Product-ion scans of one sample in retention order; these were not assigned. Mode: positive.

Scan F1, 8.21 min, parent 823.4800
95.0899,188 / 143.0713,178 / 209.0750,205 / 291.2267,198 / 313.2727,261 /
348.1830,208 / 349.1981,241 / 365.2299,224 / 404.9373,181 / 497.3033,686 /
498.3074,211 / 777.4379,238 / 820.4711,294 / 821.5009,1000

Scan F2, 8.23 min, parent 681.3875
153.0862,411 / 186.0850,396 / 235.1615,380 / 254.8032,364 / 334.7017,442 /
381.2269,396 / 425.1753,806 / 475.3317,620 / 497.3058,1000 / 498.3067,419 /
524.3116,396 / 630.2945,457 / 649.2407,380 / 678.4362,450

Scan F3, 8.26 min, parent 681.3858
285.2415,642 / 293.2131,390 / 314.2727,512 / 338.2091,496 / 497.3099,1000 /
498.3017,390 / 505.4002,634 / 521.3893,464 / 552.6914,439 / 556.6096,447 /
598.3724,415 / 614.3772,398 / 615.8494,390 / 678.4122,626

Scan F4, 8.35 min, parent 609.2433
155.1094,129 / 289.1216,124 / 411.3640,177 / 454.3599,124 / 477.2220,202 /
479.2707,126 / 515.3095,126 / 530.2280,202 / 531.2463,195 / 550.2591,163 /
560.2277,271 / 605.4201,129 / 607.2516,1000 / 607.4100,131

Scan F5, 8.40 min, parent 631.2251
226.9530,364 / 313.2713,317 / 373.1837,247 / 430.9076,257 / 467.3669,267 /
511.2502,237 / 513.2128,310 / 533.2624,270 / 537.2264,1000 / 538.2292,370 /
581.2102,304 / 613.2442,393 / 614.2412,393 / 629.3937,247

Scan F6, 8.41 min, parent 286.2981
113.1333,525 / 135.1130,463 / 185.1142,538 / 211.0883,450 / 227.0985,550 /
251.2070,962 / 254.7870,438 / 284.2917,1000

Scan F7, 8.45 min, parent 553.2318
198.8916,708 / 279.1586,972 / 288.9183,736 / 297.1706,805 / 343.0318,681 /
344.3895,791 / 383.1406,778 / 409.6803,708 / 419.1766,861 / 461.2191,750 /
483.7639,820 / 537.9877,736 / 547.3476,695 / 551.3580,1000

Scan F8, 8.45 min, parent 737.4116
145.0513,328 / 275.2012,382 / 285.2450,731 / 313.2726,522 / 481.2088,559 /
482.1996,419 / 493.3796,355 / 497.3116,1000 / 559.4343,500 / 577.4492,543 /
733.4465,387 / 734.4349,349 / 735.4581,333 / 735.4919,597

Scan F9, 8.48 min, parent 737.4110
263.1270,568 / 285.2455,952 / 479.3736,840 / 481.2007,392 / 482.2087,308 /
493.3803,308 / 497.3069,1000 / 554.3967,296 / 577.4559,392 / 721.5049,300 /
722.4905,316 / 734.4590,308 / 735.4873,400 / 735.5283,600

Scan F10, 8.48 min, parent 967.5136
299.0699,547 / 313.2764,415 / 410.2369,500 / 414.2112,453 / 497.3090,424 /
528.3157,641 / 533.2031,443 / 534.7943,481 / 659.3635,585 / 770.5770,415 /
797.5131,434 / 807.5200,415 / 817.7600,509 / 965.6389,1000

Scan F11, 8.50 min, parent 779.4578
211.2046,137 / 285.2400,191 / 286.2420,80 / 313.2741,177 / 333.2024,289 /
334.2071,175 / 469.2762,1000 / 470.2783,289 / 551.2807,312 / 552.2896,94 /
617.4351,143 / 681.4069,91 / 776.9762,92 / 777.4796,318

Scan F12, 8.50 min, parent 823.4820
275.1958,356 / 333.1992,479 / 349.1948,952 / 371.1867,308 / 469.2795,452 /
497.3075,660 / 498.3096,580 / 569.3188,404 / 681.4140,463 / 682.4272,553 /
736.4616,569 / 777.4871,351 / 820.5176,356 / 821.4992,1000

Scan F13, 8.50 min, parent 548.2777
119.1117,373 / 330.1981,490 / 433.1954,948 / 434.2412,471 / 435.2605,569 /
447.2229,1000 / 462.2386,667 / 475.2547,601 / 481.2632,353 / 517.2589,445 /
520.3179,954 / 521.3087,477 / 545.4101,379 / 546.3701,497

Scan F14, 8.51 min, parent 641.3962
109.1013,143 / 133.0987,150 / 211.2038,173 / 255.1576,158 / 269.1723,306 /
285.2415,793 / 413.2194,229 / 414.2233,180 / 465.3577,286 / 479.3729,1000 /
480.3740,259 / 623.4137,532 / 624.4191,158 / 639.4050,147

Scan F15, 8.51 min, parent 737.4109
149.1337,133 / 211.2049,167 / 269.1694,208 / 285.2406,886 / 286.2432,213 /
313.2712,141 / 413.2174,165 / 479.3730,1000 / 480.3755,315 / 497.3012,138 /
577.4423,174 / 623.4178,174 / 624.4181,146 / 721.4840,121

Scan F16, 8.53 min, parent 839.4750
301.0922,597 / 311.1172,579 / 373.1115,698 / 385.1873,692 / 497.3098,863 /
569.3300,662 / 681.4109,657 / 775.4683,609 / 793.4617,858 / 795.4586,639 /
805.5057,1000 / 806.5151,568 / 807.5030,603 / 837.5393,953

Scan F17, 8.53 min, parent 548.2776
314.2912,418 / 355.1942,473 / 433.1943,473 / 433.2322,554 / 445.2428,436 /
447.2083,927 / 452.2832,473 / 461.2261,609 / 462.2264,609 / 476.2557,491 /
516.3350,554 / 517.2628,591 / 520.3021,718 / 521.3132,1000

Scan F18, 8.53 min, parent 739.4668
195.1296,157 / 269.1705,166 / 275.2003,163 / 285.2409,993 / 286.2418,369 /
413.2175,183 / 479.3723,1000 / 480.3776,292 / 519.3948,250 / 559.4350,307 /
577.4490,369 / 735.4634,183 / 737.4447,172 / 737.5536,163

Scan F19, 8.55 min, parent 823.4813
226.9501,548 / 313.2762,868 / 373.1077,410 / 497.3047,1000 / 669.4276,452 /
681.4205,741 / 682.4160,530 / 736.4899,500 / 749.4946,566 / 777.4743,994 /
778.4736,705 / 805.5037,440 / 820.4795,428 / 821.5013,741

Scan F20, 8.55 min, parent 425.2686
146.1055,530 / 211.0594,843 / 229.0743,759 / 235.0058,638 / 270.1158,578 /
284.1384,554 / 291.1961,542 / 349.1630,1000 / 352.1965,530 / 355.2282,675 /
390.2318,603 / 420.2368,627 / 422.7332,530 / 423.7526,530

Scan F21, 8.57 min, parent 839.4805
239.2429,121 / 301.0958,134 / 313.2704,124 / 315.1017,102 / 365.2204,117 /
497.3075,484 / 498.3124,104 / 583.3102,170 / 681.4174,1000 / 682.4214,371 /
683.4194,197 / 794.4765,110 / 837.4951,233 / 837.5569,326

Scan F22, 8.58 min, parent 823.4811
301.2242,304 / 349.1972,424 / 474.1646,310 / 497.3065,1000 / 498.3044,424 /
567.2772,375 / 569.3406,304 / 645.4523,326 / 681.4123,967 / 721.5461,310 /
777.4765,799 / 778.4665,364 / 779.4713,369 / 821.5020,668

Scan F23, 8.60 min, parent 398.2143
195.0710,502 / 251.0947,733 / 267.0857,902 / 269.1124,569 / 273.1051,451 /
284.1299,518 / 287.1130,405 / 331.1613,436 / 349.1928,769 / 349.6985,697 /
357.1939,933 / 357.6947,467 / 367.1747,1000 / 368.1811,390

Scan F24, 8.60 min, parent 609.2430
489.2313,534 / 490.2720,619 / 491.2507,495 / 503.2298,619 / 504.2552,810 /
515.2475,629 / 519.2282,534 / 531.2465,791 / 532.2439,724 / 533.2509,534 /
549.2339,1000 / 559.2289,962 / 578.2250,543 / 591.2588,705

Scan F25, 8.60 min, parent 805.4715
199.1778,215 / 215.9793,199 / 224.0823,301 / 241.0817,199 / 250.2141,211 /
285.2372,281 / 331.1940,281 / 376.1914,211 / 495.2882,246 / 497.3058,1000 /
551.2861,266 / 583.4340,203 / 802.4645,281 / 803.4847,273

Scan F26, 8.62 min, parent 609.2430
288.9285,692 / 313.2789,1000 / 314.2797,933 / 459.2175,712 / 486.1992,663 /
503.2552,837 / 504.2619,731 / 519.2316,663 / 531.2415,827 / 532.2524,913 /
550.2538,683 / 551.2673,817 / 559.2264,692 / 607.2542,712

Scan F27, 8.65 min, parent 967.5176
266.9660,676 / 295.0947,703 / 364.9302,608 / 366.2467,797 / 395.1938,703 /
517.3000,622 / 558.7590,716 / 563.2889,649 / 659.3698,757 / 660.3665,933 /
805.5006,824 / 839.5401,824 / 886.4001,622 / 965.6237,1000

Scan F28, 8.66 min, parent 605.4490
133.1060,372 / 200.9547,460 / 229.1942,380 / 275.1339,401 / 275.1961,701 /
285.2426,511 / 313.2741,628 / 349.2383,869 / 423.2680,438 / 487.2292,372 /
577.2513,401 / 588.4791,460 / 603.4051,643 / 603.4473,1000

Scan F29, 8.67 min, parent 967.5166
87.0508,227 / 95.0842,248 / 197.1363,242 / 216.0621,232 / 226.9462,450 /
239.2383,248 / 418.1678,242 / 557.3207,232 / 659.3641,1000 / 660.3597,723 /
711.3326,460 / 806.5077,288 / 896.4658,430 / 896.5671,237

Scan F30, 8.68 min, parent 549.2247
334.1818,427 / 428.1566,478 / 458.3145,470 / 476.2180,470 / 479.2498,709 /
500.8709,410 / 503.3637,427 / 506.1895,555 / 520.2125,914 / 521.2122,701 /
521.2566,820 / 522.2522,1000 / 532.2899,419 / 545.8789,470

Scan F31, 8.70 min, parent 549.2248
447.2183,269 / 450.2416,415 / 462.2454,403 / 476.2225,479 / 499.2498,281 /
504.1666,287 / 505.1931,310 / 516.2946,292 / 520.2172,614 / 521.2484,1000 /
522.2587,421 / 534.2292,269 / 544.3257,263 / 546.4031,287

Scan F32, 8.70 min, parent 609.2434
283.2668,318 / 447.2192,541 / 461.2320,871 / 462.2400,718 / 463.2413,359 /
476.2203,371 / 477.2184,594 / 486.1938,353 / 515.2515,347 / 531.2345,624 /
535.2664,1000 / 559.2305,382 / 591.2598,353 / 607.3858,412

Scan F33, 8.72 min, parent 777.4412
91.0352,139 / 297.1519,142 / 313.2702,174 / 331.1898,251 / 424.2643,139 /
430.2867,152 / 469.2777,1000 / 470.2816,230 / 549.2653,249 / 550.2780,200 /
551.2851,158 / 619.4551,158 / 707.4175,147 / 775.4693,187

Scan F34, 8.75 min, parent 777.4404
185.0421,106 / 211.2074,103 / 226.9549,117 / 229.2147,99 / 285.2425,201 /
331.1891,257 / 349.2334,96 / 469.2747,1000 / 470.2765,182 / 549.2599,327 /
550.2694,144 / 550.4529,99 / 551.2750,113 / 775.4548,148

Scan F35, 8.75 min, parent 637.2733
158.9673,240 / 163.1471,167 / 171.0963,182 / 257.1591,152 / 464.2201,161 /
477.2397,240 / 498.9295,167 / 503.2483,213 / 531.2393,246 / 544.2837,173 /
551.2623,1000 / 552.2620,401 / 553.2704,267 / 559.2352,195

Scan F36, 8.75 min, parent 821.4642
185.0373,625 / 293.2207,801 / 313.2706,522 / 319.1822,463 / 373.1199,559 /
497.3116,1000 / 498.3090,632 / 508.4007,515 / 566.2793,559 / 681.4259,691 /
737.4420,559 / 775.4492,478 / 776.4590,536 / 777.4736,493

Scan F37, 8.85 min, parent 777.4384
158.9638,431 / 164.0741,387 / 219.1769,365 / 230.2167,401 / 245.1350,394 /
249.1489,693 / 286.3034,387 / 313.2751,576 / 333.2022,569 / 469.2752,1000 /
470.2791,555 / 551.4601,350 / 584.2678,431 / 775.5098,409

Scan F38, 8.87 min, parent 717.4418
171.1720,666 / 226.9511,1000 / 241.9635,867 / 242.9275,717 / 309.2178,783 /
313.2815,783 / 332.8475,700 / 463.2008,750 / 592.3232,850 / 624.3731,683 /
633.3375,683 / 713.3917,683 / 713.5352,717 / 714.1786,717

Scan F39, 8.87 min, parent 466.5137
144.0729,758 / 147.0381,576 / 161.9067,803 / 233.9881,712 / 242.2854,636 /
247.0485,727 / 297.2624,606 / 315.1567,743 / 336.8680,636 / 338.7224,1000 /
371.2143,773 / 417.3578,621 / 425.1963,712 / 464.3151,606

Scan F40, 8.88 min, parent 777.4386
285.2360,118 / 331.1853,175 / 362.9290,116 / 439.3382,100 / 469.2762,1000 /
470.2880,172 / 471.2864,135 / 535.4318,101 / 549.2698,300 / 550.2697,118 /
553.3080,115 / 667.3967,120 / 709.4425,93 / 773.4376,123

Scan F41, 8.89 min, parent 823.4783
226.9486,104 / 313.2720,151 / 347.1882,98 / 373.2602,95 / 497.3044,235 /
519.2923,92 / 736.4652,94 / 777.4753,474 / 778.4722,155 / 779.4732,116 /
819.4397,140 / 819.4888,172 / 820.4843,287 / 821.4976,1000

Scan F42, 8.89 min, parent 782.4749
289.1823,74 / 313.2738,85 / 335.2216,80 / 469.2764,236 / 470.2761,208 /
471.2822,119 / 549.2734,118 / 550.2614,106 / 604.4637,86 / 616.4659,74 /
778.4785,1000 / 779.0626,71 / 779.4826,691 / 780.4868,337

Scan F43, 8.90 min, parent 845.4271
313.2769,212 / 469.2837,210 / 497.3053,159 / 500.3931,99 / 589.2653,97 /
777.4724,1000 / 778.4786,536 / 779.4821,110 / 799.4516,326 / 800.4618,125 /
807.5164,334 / 808.5296,155 / 841.4434,97 / 843.4902,113

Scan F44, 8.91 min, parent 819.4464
313.2747,298 / 371.1801,256 / 373.1092,295 / 497.3063,1000 / 498.3061,244 /
559.4290,226 / 569.3285,289 / 639.3939,211 / 719.4650,259 / 722.4780,205 /
777.4699,622 / 778.4745,289 / 778.5204,256 / 805.5211,223

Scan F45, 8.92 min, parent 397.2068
95.0878,241 / 137.1328,232 / 143.0023,245 / 153.0261,232 / 211.0943,228 /
213.0825,250 / 260.0726,357 / 261.0792,272 / 283.1208,415 / 329.1390,464 /
347.1523,1000 / 351.1817,272 / 365.1647,549 / 366.1601,451

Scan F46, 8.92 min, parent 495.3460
142.9466,517 / 156.9490,494 / 158.9625,620 / 196.0896,483 / 226.9517,1000 /
242.2831,494 / 267.1595,712 / 275.0973,494 / 362.9480,506 / 380.1049,517 /
477.3505,689 / 478.7527,712 / 492.2538,586 / 493.5675,529

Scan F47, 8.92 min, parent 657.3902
163.1143,230 / 193.1201,536 / 211.1328,275 / 267.1583,194 / 285.1695,318 /
285.2422,1000 / 286.2485,395 / 429.2102,578 / 477.3507,213 / 495.3668,835 /
496.3662,163 / 639.4124,426 / 640.4181,237 / 654.2941,171

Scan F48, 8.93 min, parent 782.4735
291.1935,172 / 311.2509,147 / 313.2767,275 / 331.1848,94 / 332.1895,95 /
365.2294,104 / 469.2685,324 / 470.2752,282 / 471.2811,96 / 604.4730,95 /
621.4660,137 / 778.4830,1000 / 779.4845,515 / 780.4940,508

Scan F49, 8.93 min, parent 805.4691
127.0393,270 / 155.1045,250 / 226.9486,362 / 237.1004,250 / 313.2697,551 /
331.1875,337 / 365.2568,296 / 368.2549,255 / 495.2956,327 / 497.3101,270 /
518.2233,281 / 551.2889,291 / 587.4678,429 / 803.4891,1000

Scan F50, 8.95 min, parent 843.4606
313.2725,202 / 497.3062,347 / 499.3069,136 / 777.4665,176 / 778.4776,198 /
799.4738,129 / 807.5208,1000 / 808.5291,529 / 809.5298,270 / 839.5209,130 /
839.5502,176 / 840.5151,123 / 841.4678,147 / 841.5602,301

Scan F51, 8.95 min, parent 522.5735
136.9935,705 / 196.1427,934 / 214.0773,688 / 270.3132,1000 / 281.2912,754 /
329.8446,754 / 354.6514,754 / 380.3264,738 / 385.2674,738 / 397.7218,738 /
464.7529,934 / 479.7332,803 / 498.4861,721 / 520.8318,836

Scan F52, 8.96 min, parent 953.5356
205.1602,434 / 336.2439,407 / 405.1249,469 / 409.0530,398 / 479.3062,434 /
497.3094,425 / 579.2351,646 / 659.3594,1000 / 660.3588,451 / 661.3636,407 /
669.4617,478 / 693.3888,407 / 697.3376,496 / 792.5717,717

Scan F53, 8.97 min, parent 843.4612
239.2348,88 / 313.2781,97 / 497.3093,419 / 498.3143,110 / 499.3189,66 /
551.2820,116 / 807.5210,1000 / 808.5248,585 / 809.5275,192 / 810.5405,77 /
839.5511,66 / 840.5480,77 / 841.0227,65 / 841.5613,505

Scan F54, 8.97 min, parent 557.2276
178.0510,613 / 225.0878,534 / 226.9612,557 / 345.6949,557 / 364.3140,511 /
368.0957,466 / 403.2732,591 / 447.2151,625 / 492.1609,477 / 506.3275,648 /
514.6638,500 / 539.4294,727 / 555.2437,1000 / 555.5593,648

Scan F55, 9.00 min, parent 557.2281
216.0821,779 / 277.1010,636 / 410.2245,675 / 420.1797,623 / 427.3448,623 /
435.7868,779 / 457.2266,974 / 473.2770,675 / 483.3134,636 / 507.1246,701 /
524.8537,753 / 529.2351,623 / 535.2656,792 / 539.2380,1000

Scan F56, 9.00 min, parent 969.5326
347.0975,988 / 363.0906,550 / 535.1667,462 / 535.2743,434 / 591.2300,331 /
605.2311,319 / 659.3547,1000 / 660.3724,323 / 731.3785,615 / 733.3837,304 /
801.4537,534 / 802.4657,331 / 951.5551,623 / 952.5577,454

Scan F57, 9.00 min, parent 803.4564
243.0882,113 / 257.2039,92 / 313.2729,270 / 314.2829,107 / 329.1727,107 /
331.1837,145 / 333.2061,309 / 497.3093,1000 / 498.3123,273 / 547.2448,157 /
548.2496,99 / 551.2810,228 / 587.4622,165 / 621.4631,96

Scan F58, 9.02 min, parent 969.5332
156.0387,215 / 201.0371,230 / 347.0933,519 / 363.0916,462 / 463.1366,230 /
477.1561,246 / 547.2297,246 / 659.3589,582 / 731.3810,1000 / 732.3827,263 /
787.4371,227 / 801.4543,251 / 841.4976,478 / 951.5563,321

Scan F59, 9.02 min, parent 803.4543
263.1357,227 / 275.1959,319 / 313.2696,665 / 331.1852,275 / 333.2033,577 /
349.2309,283 / 497.3079,1000 / 498.3056,311 / 551.2838,227 / 552.2762,283 /
619.4607,287 / 620.4524,239 / 641.4392,271 / 643.4550,259

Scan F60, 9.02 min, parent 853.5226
126.0183,667 / 127.0391,667 / 198.1401,552 / 380.2463,552 / 497.3012,655 /
498.3178,747 / 535.2722,713 / 543.7312,621 / 569.3439,759 / 579.2360,1000 /
691.5229,644 / 715.2000,563 / 850.5389,552 / 851.5504,667

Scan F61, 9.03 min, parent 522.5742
226.9485,320 / 247.2045,328 / 254.9140,352 / 270.3184,1000 / 271.3206,352 /
311.0853,344 / 320.8568,392 / 375.8560,480 / 429.2719,344 / 435.1843,328 /
476.2644,472 / 515.9778,320 / 519.4065,384 / 520.8170,456

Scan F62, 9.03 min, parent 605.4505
188.1018,360 / 275.1987,587 / 313.2761,640 / 331.2343,343 / 349.2352,419 /
463.2091,576 / 521.2176,430 / 533.2449,721 / 550.2586,1000 / 551.2509,395 /
596.2665,337 / 599.3270,337 / 603.4072,657 / 603.4525,419

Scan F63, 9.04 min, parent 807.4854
201.0417,270 / 333.1989,299 / 497.3071,653 / 498.3172,395 / 519.2914,466 /
551.2771,219 / 552.2750,212 / 611.4622,222 / 639.6968,219 / 648.4646,235 /
803.4904,572 / 804.4896,331 / 805.4133,203 / 805.5013,1000

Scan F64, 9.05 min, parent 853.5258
262.3100,210 / 313.2706,229 / 379.2458,597 / 475.3555,229 / 494.5652,206 /
497.3108,1000 / 498.3168,308 / 573.3979,210 / 597.3211,308 / 691.4835,261 /
756.4808,213 / 850.5950,210 / 851.4592,229 / 851.5588,399

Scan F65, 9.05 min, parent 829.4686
107.0861,424 / 185.0398,547 / 301.0916,877 / 313.2726,911 / 327.1137,409 /
373.1054,458 / 385.1793,764 / 519.2895,1000 / 520.3025,429 / 579.2981,483 /
591.3121,739 / 662.3968,478 / 663.4009,764 / 811.4912,695

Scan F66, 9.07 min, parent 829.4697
301.0926,415 / 313.2718,331 / 315.1045,366 / 373.1104,588 / 385.1847,350 /
471.2265,314 / 507.3978,339 / 509.2439,303 / 519.2906,1000 / 578.3012,322 /
591.3129,434 / 592.3199,339 / 701.4225,309 / 811.4859,544

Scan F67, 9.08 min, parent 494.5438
110.9720,520 / 152.9853,550 / 160.9964,510 / 200.9884,570 / 244.1107,470 /
269.1064,740 / 316.1133,560 / 365.1491,950 / 388.3515,510 / 413.7352,730 /
424.2211,540 / 424.7163,530 / 444.2428,1000 / 484.7688,500

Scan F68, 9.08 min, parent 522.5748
128.9508,627 / 149.1330,642 / 177.1308,1000 / 249.9976,687 / 257.1148,612 /
270.3192,761 / 347.1619,627 / 364.1965,701 / 397.2296,687 / 397.7256,716 /
424.2202,761 / 433.6960,672 / 443.3183,791 / 505.3654,627

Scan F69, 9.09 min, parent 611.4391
175.1460,114 / 197.1364,112 / 259.2057,155 / 260.2135,146 / 325.2564,121 /
333.2286,136 / 334.2405,161 / 335.2565,161 / 486.2129,110 / 550.2601,144 /
592.2713,121 / 593.4531,127 / 609.2750,1000 / 609.4526,297

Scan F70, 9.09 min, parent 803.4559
120.0938,224 / 131.0864,220 / 243.1047,201 / 274.1875,209 / 313.2718,494 /
331.1864,309 / 335.2502,243 / 464.2558,216 / 468.3685,247 / 495.2935,1000 /
497.3097,452 / 549.2620,552 / 621.4721,255 / 721.4569,274

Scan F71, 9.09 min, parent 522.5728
133.1015,602 / 157.0715,590 / 164.1124,718 / 195.1408,1000 / 218.1617,615 /
253.0089,718 / 265.1224,602 / 275.2003,564 / 283.1102,628 / 312.0805,718 /
441.8034,602 / 490.8163,782 / 508.2963,872 / 520.5873,885

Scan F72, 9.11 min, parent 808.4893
226.9514,266 / 285.2405,237 / 497.3064,213 / 498.3179,216 / 519.2898,393 /
535.2848,627 / 610.4665,230 / 612.4728,216 / 627.4727,255 / 721.4642,447 /
722.4387,312 / 804.5013,284 / 805.5065,1000 / 806.5129,649

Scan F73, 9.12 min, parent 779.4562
205.1603,117 / 311.2543,137 / 313.2729,214 / 331.1835,132 / 451.1891,139 /
469.2761,525 / 470.2742,252 / 551.2836,119 / 601.4453,177 / 603.4609,143 /
619.4485,196 / 679.4040,117 / 735.1473,146 / 777.4789,1000

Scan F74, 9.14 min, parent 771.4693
109.0287,117 / 159.1163,132 / 333.2424,289 / 335.2573,314 / 336.2651,150 /
343.2199,116 / 349.2347,117 / 479.3020,126 / 495.3002,183 / 609.4501,195 /
611.4648,1000 / 612.4700,443 / 633.3935,128 / 755.5024,156

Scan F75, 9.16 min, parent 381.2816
109.0995,1000 / 110.1053,236 / 145.9391,210 / 147.1147,179 / 174.9464,280 /
238.0840,201 / 242.9264,231 / 313.2610,201 / 343.2409,205 / 352.9501,197 /
356.1427,262 / 365.1183,245 / 379.2036,297 / 379.7076,188

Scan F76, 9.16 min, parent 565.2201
226.9534,329 / 362.9289,393 / 385.2303,510 / 430.9077,458 / 493.2204,335 /
503.2414,896 / 504.2500,593 / 521.2518,974 / 522.2590,658 / 535.1971,516 /
535.2800,426 / 537.2490,1000 / 538.2568,426 / 563.3015,871

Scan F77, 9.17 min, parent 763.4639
186.0435,346 / 226.9479,569 / 250.2514,307 / 311.2600,601 / 362.9350,346 /
365.1212,327 / 466.5512,392 / 469.2809,1000 / 535.2861,582 / 535.4457,366 /
580.4753,386 / 587.4665,471 / 597.3295,346 / 760.5097,314

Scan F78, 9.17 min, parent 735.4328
95.0817,216 / 114.0535,271 / 221.1571,220 / 250.0971,229 / 261.1435,593 /
285.2454,208 / 313.2667,246 / 333.1729,208 / 381.2903,373 / 477.1929,335 /
479.2200,420 / 497.3031,1000 / 498.3171,534 / 594.1965,246

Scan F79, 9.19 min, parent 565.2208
158.9612,392 / 405.2057,287 / 420.2305,466 / 421.2355,310 / 452.2207,243 /
493.2575,280 / 494.2524,239 / 503.2402,481 / 520.2576,254 / 521.2541,366 /
522.2546,325 / 537.2487,534 / 563.2985,1000 / 563.3748,276

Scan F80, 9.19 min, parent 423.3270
155.9926,473 / 194.0293,516 / 215.0647,516 / 250.9699,527 / 269.0988,484 /
288.9227,1000 / 294.2086,516 / 295.1959,473 / 301.0372,559 / 354.1831,699 /
360.6868,548 / 374.7142,645 / 377.2301,462 / 414.7260,484

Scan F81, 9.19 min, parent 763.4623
162.1037,250 / 259.0321,713 / 285.2455,241 / 313.2692,584 / 362.9215,264 /
373.2363,245 / 469.2764,1000 / 470.2730,407 / 497.3097,310 / 535.2871,676 /
562.8472,245 / 588.4735,250 / 664.3862,245 / 694.4166,250

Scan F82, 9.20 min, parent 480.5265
167.0334,774 / 190.0059,755 / 207.1137,849 / 214.1609,963 / 215.1055,849 /
220.9324,830 / 242.2880,755 / 252.0998,793 / 286.2179,1000 / 349.1546,849 /
413.2602,830 / 436.4631,849 / 450.7600,981 / 477.4107,981

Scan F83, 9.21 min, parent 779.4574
301.0895,799 / 373.1090,730 / 385.1825,673 / 415.1511,405 / 457.2050,495 /
469.2771,871 / 528.2885,379 / 541.2978,1000 / 611.3751,454 / 612.3852,575 /
644.3757,421 / 761.4828,785 / 762.4866,396 / 777.4708,552

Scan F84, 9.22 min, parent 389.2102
202.0080,257 / 221.0839,248 / 259.2034,405 / 267.1551,374 / 277.2138,338 /
293.0615,252 / 331.1534,437 / 333.1784,478 / 349.1667,612 / 367.1965,266 /
381.2251,1000 / 381.7323,459 / 381.7904,279 / 382.2319,397

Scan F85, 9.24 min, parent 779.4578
185.0435,285 / 301.0886,897 / 373.1112,485 / 385.1811,471 / 469.2771,1000 /
470.2778,351 / 541.2974,747 / 542.3046,343 / 583.3378,290 / 611.3735,331 /
612.3891,360 / 641.3872,312 / 761.4803,489 / 762.4874,430

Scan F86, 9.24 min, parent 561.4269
135.1167,162 / 147.1169,158 / 160.1245,137 / 171.1183,156 / 241.1941,209 /
259.2044,460 / 285.2422,981 / 286.2437,424 / 333.2424,1000 / 334.2472,285 /
543.4409,310 / 544.4398,260 / 558.5103,184 / 559.4290,194

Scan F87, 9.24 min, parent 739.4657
229.1412,272 / 269.1736,149 / 275.1994,141 / 283.1548,113 / 285.2424,1000 /
286.2482,127 / 439.3430,364 / 440.3402,113 / 457.3538,118 / 479.3715,281 /
480.3762,158 / 559.4366,458 / 560.4377,117 / 577.4402,165

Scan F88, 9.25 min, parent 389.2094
158.9938,181 / 203.0982,113 / 259.2096,126 / 267.1606,108 / 277.2171,117 /
285.2425,103 / 299.1932,124 / 315.1622,200 / 333.1723,193 / 340.1909,181 /
351.1908,157 / 381.2296,1000 / 381.7301,442 / 382.2317,216

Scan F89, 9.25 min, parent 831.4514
430.2290,139 / 469.2716,144 / 470.2713,136 / 519.2940,109 / 535.2857,245 /
537.2794,115 / 703.4033,220 / 704.4166,128 / 763.4926,1000 / 764.4948,506 /
765.5045,206 / 784.4661,136 / 785.4747,287 / 829.5030,359

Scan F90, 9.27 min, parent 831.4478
92.0559,123 / 153.1303,116 / 203.1465,110 / 267.0758,112 / 318.1593,114 /
339.1894,142 / 469.2201,118 / 763.4969,1000 / 764.5018,518 / 765.4977,161 /
766.0580,114 / 783.4689,120 / 785.4823,142 / 829.5038,438

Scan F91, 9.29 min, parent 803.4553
226.9518,396 / 313.2762,493 / 333.2018,348 / 469.2856,584 / 495.2854,411 /
497.3083,962 / 509.2677,488 / 549.2752,638 / 551.2881,1000 / 552.2780,290 /
573.2698,353 / 703.4086,888 / 799.4989,358 / 801.4896,382

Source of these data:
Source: Cyanobacteria
Instrument: maXis
Study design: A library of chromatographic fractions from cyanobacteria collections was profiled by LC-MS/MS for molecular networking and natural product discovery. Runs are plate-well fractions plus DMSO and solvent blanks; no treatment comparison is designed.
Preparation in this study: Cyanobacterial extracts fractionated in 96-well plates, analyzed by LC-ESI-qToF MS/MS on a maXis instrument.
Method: LC-ESI-qToF MS/MS, maXis
Data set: Cyanobacteria
MassIVE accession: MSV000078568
